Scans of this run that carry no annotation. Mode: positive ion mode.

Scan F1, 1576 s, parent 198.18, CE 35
strong (>30%): 68.88 80.91 82.89 92.89 94.97 96.93 99.92 106.97 110.97 113.95 120.97 128.07 180.11
medium (5-30%): 66.86 78.86 85.92 125.02 163.07

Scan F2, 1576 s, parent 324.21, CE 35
strong (>30%): 269.10
medium (5-30%): 268.09
weak (<5%): 213.09 283.93 307.02 308.28

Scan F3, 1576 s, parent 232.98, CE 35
strong (>30%): 191.75
medium (5-30%): 209.82 217.92
weak (<5%): 176.84 215.03

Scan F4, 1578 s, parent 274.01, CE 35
strong (>30%): 163.17 189.04 232.74 255.28 256.07
medium (5-30%): 135.11 137.16 145.13 148.96 164.19 176.93 190.31 199.19 203.07 217.25 218.12 231.22 245.55

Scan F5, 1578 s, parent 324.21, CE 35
strong (>30%): 268.09 269.11
weak (<5%): 211.89 213.02 283.80 307.07

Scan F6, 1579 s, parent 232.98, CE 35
strong (>30%): 191.76
medium (5-30%): 209.82 217.83
weak (<5%): 176.90 194.90 215.02

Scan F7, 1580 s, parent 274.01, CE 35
strong (>30%): 120.98 163.12 176.61 202.96 217.13 233.10 255.28 256.08
medium (5-30%): 94.93 147.15 149.00 177.38 191.19 193.44 204.16 228.09 230.86 265.11

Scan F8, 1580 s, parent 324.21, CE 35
strong (>30%): 268.19 269.12
weak (<5%): 213.10 283.31 284.13 307.20

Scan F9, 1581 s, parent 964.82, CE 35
strong (>30%): 918.25
medium (5-30%): 946.63

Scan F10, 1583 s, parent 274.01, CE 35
strong (>30%): 123.15 148.99 160.89 163.11 191.30 203.08 217.08 239.09 255.41 256.31
medium (5-30%): 135.05 138.06 177.17 185.07 200.78 212.95 218.09 245.29

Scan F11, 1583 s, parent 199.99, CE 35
strong (>30%): 158.75
medium (5-30%): 181.83
weak (<5%): 83.90 111.01 111.95 164.01 176.74

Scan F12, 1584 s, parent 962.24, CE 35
strong (>30%): 533.61 885.31 908.42 926.73

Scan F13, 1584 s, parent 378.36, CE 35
strong (>30%): 333.05
medium (5-30%): 337.06 360.21 360.97 362.94
weak (<5%): 175.02 193.02 198.17 289.08 334.15 349.84 378.29

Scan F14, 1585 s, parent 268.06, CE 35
strong (>30%): 211.94 226.81 249.98
medium (5-30%): 132.93 135.87 151.89 171.04 191.12 193.98 195.74 210.94 222.04 223.10 225.19 240.13 240.81 244.93 251.09

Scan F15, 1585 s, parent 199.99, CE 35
strong (>30%): 158.83
medium (5-30%): 181.99
weak (<5%): 82.83 83.98 112.00

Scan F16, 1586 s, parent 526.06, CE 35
strong (>30%): 177.08 327.15 367.08 481.13 509.44
medium (5-30%): 155.01 171.08 175.12 322.80 385.18 421.35 468.15 479.49 484.65 496.02 497.11 507.17 508.23

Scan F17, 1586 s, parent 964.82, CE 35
strong (>30%): 938.21 940.64

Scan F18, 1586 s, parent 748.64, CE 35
strong (>30%): 435.36 677.02 705.79 748.90
medium (5-30%): 687.37 733.61

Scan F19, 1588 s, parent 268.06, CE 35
strong (>30%): 212.21 226.91 250.07
medium (5-30%): 109.07 135.91 196.08 197.28 211.60 223.06 225.03 236.01 240.17 240.97 249.25 251.35 252.07 253.05 268.07

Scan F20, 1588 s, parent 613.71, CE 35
strong (>30%): 305.81 307.51 349.17 397.07 415.23 595.86
medium (5-30%): 221.20 265.30 338.37 359.06 461.23 509.73 536.66 550.79 554.99 568.10 568.71 578.42

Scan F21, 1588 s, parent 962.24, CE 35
strong (>30%): 277.10 762.48 793.25 916.60

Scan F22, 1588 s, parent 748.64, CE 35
strong (>30%): 432.38 453.30 457.42 621.41 712.61 730.90 745.58 748.64

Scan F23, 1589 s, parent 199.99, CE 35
strong (>30%): 158.80
medium (5-30%): 181.79
weak (<5%): 68.37 82.88 96.94 97.85 112.15

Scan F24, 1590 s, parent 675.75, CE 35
strong (>30%): 213.23 397.53 534.90 545.06 547.73 637.94 639.90 675.64

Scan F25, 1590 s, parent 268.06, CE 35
strong (>30%): 212.04 226.80 250.07
medium (5-30%): 94.92 136.11 151.97 197.80 211.16 223.12 224.10 225.11 235.96 240.17 243.72 249.40 250.99 251.94 268.03

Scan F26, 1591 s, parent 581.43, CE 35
strong (>30%): 256.09 365.09 534.79 536.20 537.60 544.05 557.48 558.19 562.95 564.05
medium (5-30%): 212.98 242.90 250.00 313.53 327.34 485.04 539.77 545.93

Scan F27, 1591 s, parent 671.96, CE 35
strong (>30%): 617.95 661.05
medium (5-30%): 201.24 245.13 267.29 323.21 349.57 415.08 442.17 455.23 473.23 513.08 584.80 626.13 635.68 643.40

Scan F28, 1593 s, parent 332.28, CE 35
strong (>30%): 290.79 313.81
medium (5-30%): 204.14 216.18 230.23 248.13 253.95 255.67 289.06 310.64 314.75 317.05 319.04
weak (<5%): 133.05 137.99 222.13 227.80 332.04

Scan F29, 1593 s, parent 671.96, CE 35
strong (>30%): 309.19 455.25 625.83 653.79
medium (5-30%): 193.33 323.29 396.69 414.72 495.77 530.93 609.14 627.94

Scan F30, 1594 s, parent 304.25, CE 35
strong (>30%): 164.98 259.03 263.75 287.06
medium (5-30%): 96.92 106.83 151.02 178.93 193.02 198.69 200.79 222.48 227.75 242.82 245.09 261.11 269.12 281.49

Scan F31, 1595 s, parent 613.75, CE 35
strong (>30%): 307.19 397.17 568.89 596.43 597.34
medium (5-30%): 237.23 308.43 309.41 350.64 353.28 370.90 381.06 411.12 483.81 525.95 533.27 561.32 579.14

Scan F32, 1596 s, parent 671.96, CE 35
strong (>30%): 213.13 220.88 340.23 353.41 415.39 523.32 531.29 573.86 615.72 625.87 627.38 628.58 630.66 633.10 641.66 653.71 654.47 656.65

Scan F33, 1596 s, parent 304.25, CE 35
strong (>30%): 262.76 286.01 286.83
medium (5-30%): 96.97 164.02 169.05 186.12 198.99 217.00 245.31 245.98 246.74 263.81 268.20 273.89 280.62 288.20
weak (<5%): 210.00

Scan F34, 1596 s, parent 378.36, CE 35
strong (>30%): 333.07
medium (5-30%): 193.00 336.97 360.29 361.17
weak (<5%): 145.14 237.98 257.09 337.95 354.85 362.91 368.86 369.65

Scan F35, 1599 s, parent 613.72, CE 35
strong (>30%): 307.39 308.75
medium (5-30%): 290.12 292.89 305.29 396.98 415.41 437.15 455.08 505.45 507.17 521.24 566.72 586.56 595.74 596.38 597.41
weak (<5%): 205.17

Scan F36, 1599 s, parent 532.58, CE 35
strong (>30%): 282.36
medium (5-30%): 280.32 283.47 292.36 318.13 404.06 437.88 469.43 487.13 490.89 508.74 513.94 514.74
weak (<5%): 254.82 308.27 324.47 449.37 489.39

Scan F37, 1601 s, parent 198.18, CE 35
strong (>30%): 68.87 80.94 82.89 92.90 94.86 96.83 106.97 110.92 113.99 120.95
medium (5-30%): 70.91 78.88 85.94 99.97 125.04 128.00 135.00 180.00

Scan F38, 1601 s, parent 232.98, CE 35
strong (>30%): 191.85
medium (5-30%): 209.80 217.86
weak (<5%): 176.94 215.06

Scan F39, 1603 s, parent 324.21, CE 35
strong (>30%): 268.12
weak (<5%): 212.06 282.97

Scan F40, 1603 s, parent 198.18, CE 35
strong (>30%): 68.88 80.83 82.89 92.93 94.93 96.88 99.92 107.01 111.02 114.01 120.99 128.09 180.11
medium (5-30%): 71.90 78.94 124.34 125.06 156.77

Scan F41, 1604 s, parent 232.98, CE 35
strong (>30%): 191.78
medium (5-30%): 209.77 217.83
weak (<5%): 176.91 194.85 214.89

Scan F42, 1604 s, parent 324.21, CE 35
strong (>30%): 268.13 269.15
weak (<5%): 212.15 213.02 283.96 307.02 308.37

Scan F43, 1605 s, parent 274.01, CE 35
strong (>30%): 149.02 163.05 177.03 216.86 229.17 232.76 255.15 256.12
medium (5-30%): 160.97 164.14 188.92 199.38 201.37 203.12 204.33 218.04 246.24 257.07

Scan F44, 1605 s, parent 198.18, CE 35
strong (>30%): 68.91 80.95 82.85 92.89 94.83 96.93 99.89 107.00 113.97 121.03
medium (5-30%): 71.93 78.84 85.86 110.93 125.00 128.01 163.07 180.06

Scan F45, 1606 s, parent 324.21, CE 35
strong (>30%): 269.13
medium (5-30%): 268.13
weak (<5%): 213.05 283.91 307.00

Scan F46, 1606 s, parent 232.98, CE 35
strong (>30%): 191.79
medium (5-30%): 209.82 217.93
weak (<5%): 176.83 194.91

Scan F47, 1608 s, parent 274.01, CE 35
strong (>30%): 106.72 149.06 161.08 162.76 163.40 165.19 177.12 189.08 191.30 203.12 217.06 228.12 232.98 245.26 255.31 256.13
medium (5-30%): 215.14 250.97

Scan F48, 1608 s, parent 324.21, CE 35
strong (>30%): 269.14
medium (5-30%): 268.12 307.11
weak (<5%): 284.00

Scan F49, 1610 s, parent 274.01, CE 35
strong (>30%): 109.02 134.89 158.95 161.06 162.94 174.93 177.05 189.22 199.07 203.16 217.14 231.20 232.78 245.96 255.37 256.00
medium (5-30%): 147.00 148.46

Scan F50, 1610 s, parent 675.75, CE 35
strong (>30%): 393.56 550.56 613.45 632.46 657.79

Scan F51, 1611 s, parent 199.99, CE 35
strong (>30%): 158.87
medium (5-30%): 182.06
weak (<5%): 82.88 97.81 99.89 111.97

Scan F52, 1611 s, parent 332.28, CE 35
strong (>30%): 313.84
medium (5-30%): 197.92 234.27 290.90 291.62 296.11 304.71 315.19
weak (<5%): 127.23 150.11 167.15 217.06 255.17 262.26 287.38 308.48 320.27 331.98

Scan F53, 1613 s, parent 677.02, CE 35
strong (>30%): 368.33 658.25 660.56
medium (5-30%): 401.12 613.27 633.33 640.17 658.86 659.69 676.64

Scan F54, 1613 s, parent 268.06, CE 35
strong (>30%): 212.08 226.91 250.01
medium (5-30%): 135.84 153.91 155.99 195.62 196.23 205.07 210.12 223.07 225.68 235.99 240.10 245.08 252.09 253.05 267.78

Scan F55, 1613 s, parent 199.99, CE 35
strong (>30%): 158.90
medium (5-30%): 181.93
weak (<5%): 111.25 121.82

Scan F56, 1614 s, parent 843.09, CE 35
strong (>30%): 730.39 772.51 822.63 824.31

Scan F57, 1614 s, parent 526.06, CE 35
strong (>30%): 221.07 309.04 367.39 385.11 394.72 507.32 509.50
medium (5-30%): 239.13 280.99 341.34 419.06 459.09 461.74 465.80 467.11 479.53 483.00 485.24

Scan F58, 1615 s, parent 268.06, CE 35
strong (>30%): 212.11 223.09 226.91 250.03
medium (5-30%): 110.86 139.99 158.00 193.87 195.20 196.07 222.09 233.64 235.94 240.96 244.56 249.11 251.70 267.89

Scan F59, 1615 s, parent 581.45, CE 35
strong (>30%): 213.23 309.07 314.99 329.20 522.10 546.14 552.27 562.44 563.21 564.29 565.01 581.63
medium (5-30%): 271.06 488.11 495.66 535.16 536.30 546.94

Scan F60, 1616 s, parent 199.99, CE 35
strong (>30%): 158.82
medium (5-30%): 182.04
weak (<5%): 68.77 82.96 83.87

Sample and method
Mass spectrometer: LTQ-FT (Thermo Fisher Scientific)
Sample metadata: blank or medium control
Data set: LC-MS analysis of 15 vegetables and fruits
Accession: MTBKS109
